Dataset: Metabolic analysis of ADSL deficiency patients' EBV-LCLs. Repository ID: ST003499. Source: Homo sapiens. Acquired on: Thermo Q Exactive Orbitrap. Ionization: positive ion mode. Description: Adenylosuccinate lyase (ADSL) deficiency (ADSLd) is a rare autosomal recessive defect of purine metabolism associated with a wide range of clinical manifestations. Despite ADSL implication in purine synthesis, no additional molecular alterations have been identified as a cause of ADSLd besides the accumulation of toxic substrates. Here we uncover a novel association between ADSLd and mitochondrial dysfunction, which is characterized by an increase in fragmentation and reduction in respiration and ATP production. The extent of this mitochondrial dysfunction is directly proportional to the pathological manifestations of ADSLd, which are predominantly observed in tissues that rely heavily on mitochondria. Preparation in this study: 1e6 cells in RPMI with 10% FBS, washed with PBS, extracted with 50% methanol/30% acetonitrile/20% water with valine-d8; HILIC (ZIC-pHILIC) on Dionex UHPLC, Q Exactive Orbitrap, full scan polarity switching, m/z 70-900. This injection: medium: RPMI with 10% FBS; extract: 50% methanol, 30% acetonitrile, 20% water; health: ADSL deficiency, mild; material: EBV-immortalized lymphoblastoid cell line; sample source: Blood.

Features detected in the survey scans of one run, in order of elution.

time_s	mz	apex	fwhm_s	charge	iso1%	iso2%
624	215.023	9.0e4	19	-	-	-
626	301.143	3.9e5	16	-	-	-
626	160.181	1.3e5	24	-	-	-
626	430.071	1.1e5	14	-	-	-
626	104.081	1.0e5	18	-	-	-
626	212.117	7.4e4	10	-	-	-
627	91.058	4.6e5	13	-	-	-
627	156.138	1.8e5	8	-	-	-
627	272.150	1.5e5	21	-	-	-
627	151.033	1.4e5	14	-	-	-
627	304.300	1.2e5	30	-	-	-
627	105.067	1.1e5	8	-	-	-
627	197.117	9.5e4	39	-	-	-
627	120.102	9.0e4	19	-	-	-
627	237.170	8.2e4	14	-	-	-
627	177.055	8.1e4	16	-	-	-
627	174.992	8.0e4	6	-	-	-
628	128.071	7.5e5	15	-	-	-
628	131.082	2.3e5	18	-	-	-
628	190.098	2.1e5	19	-	-	-
628	245.150	1.8e5	23	-	-	-
628	72.044	1.7e5	11	-	-	-
628	234.918	1.6e5	8	-	-	-
628	332.005	1.4e5	24	-	-	-
628	215.125	1.4e5	11	-	-	-
628	271.166	1.3e5	18	-	-	-
628	432.068	1.2e5	8	-	-	-
628	142.123	1.2e5	16	-	-	-
628	168.123	1.2e5	20	-	-	-
628	163.054	1.2e5	16	-	-	-
628	144.928	1.1e5	8	-	-	-
628	144.102	1.1e5	29	-	-	-
628	172.110	1.1e5	16	-	-	-
628	342.202	1.1e5	14	-	-	-
628	297.148	1.1e5	18	-	-	-
628	204.123	1.0e5	11	-	-	-
628	328.187	9.8e4	6	-	-	-
628	270.181	9.2e4	9	-	-	-
628	236.149	8.8e4	16	-	-	-
628	218.110	8.4e4	13	-	-	-
628	283.175	8.0e4	23	-	-	-
628	610.183	7.6e4	16	-	-	-
629	666.132	4.3e5	9	1	25	-
629	145.097	2.9e5	46	-	-	-
629	414.016	1.5e5	5	-	-	-
629	496.420	1.2e5	10	-	-	-
629	170.118	1.1e5	10	-	-	-
629	206.140	9.7e4	20	-	-	-
629	127.098	9.2e4	8	-	-	-
629	240.171	8.8e4	20	-	-	-
629	237.196	7.8e4	8	-	-	-
629	155.081	7.5e4	19	-	-	-
629	241.144	7.2e4	11	-	-	-
631	370.052	8.3e5	13	-	-	-
631	126.055	4.8e5	46	-	-	-
631	392.034	3.4e5	10	-	-	-
631	146.165	3.4e5	79	-	-	-
631	98.984	2.8e5	14	-	-	-
631	157.097	2.7e5	44	-	-	-
631	332.186	2.5e5	26	-	-	-
631	176.103	2.4e5	10	-	-	-
631	168.946	2.4e5	11	-	-	-
631	541.146	2.2e5	6	-	-	-
631	125.107	2.2e5	18	-	-	-
631	104.074	1.8e5	10	-	-	-
631	185.092	1.5e5	9	-	-	-
631	174.087	1.5e5	18	-	-	-
631	203.103	1.5e5	14	-	-	-
631	193.134	1.5e5	39	-	-	-
631	154.086	1.3e5	34	-	-	-
631	100.039	1.3e5	20	-	-	-
631	186.124	1.2e5	21	-	-	-
631	174.076	1.2e5	35	-	-	-
631	447.160	1.2e5	10	-	-	-
631	231.134	1.1e5	46	-	-	-
631	140.071	1.1e5	34	-	-	-
631	191.128	1.1e5	16	-	-	-
631	226.107	1.0e5	23	-	-	-
631	199.108	1.0e5	24	-	-	-
631	280.165	9.9e4	13	-	-	-
631	134.081	9.8e4	26	-	-	-
631	200.128	9.8e4	15	-	-	-
631	275.258	9.6e4	14	-	-	-
631	236.113	8.9e4	13	-	-	-
631	179.128	8.6e4	13	-	-	-
631	187.999	8.1e4	13	-	-	-
631	153.066	8.0e4	13	-	-	-
631	264.159	7.4e4	8	-	-	-
632	76.039	6.4e5	5	-	-	-
632	193.095	2.1e5	14	-	-	-
632	405.199	2.1e5	15	-	-	-
632	173.092	2.0e5	19	-	-	-
632	114.066	1.8e5	26	-	-	-
632	142.086	1.7e5	21	-	-	-
632	202.107	1.6e5	15	-	-	-
632	141.066	1.4e5	21	-	-	-
632	156.102	1.3e5	25	-	-	-
632	354.285	1.0e5	31	-	-	-
632	295.166	1.0e5	43	-	-	-
632	167.107	9.4e4	41	-	-	-
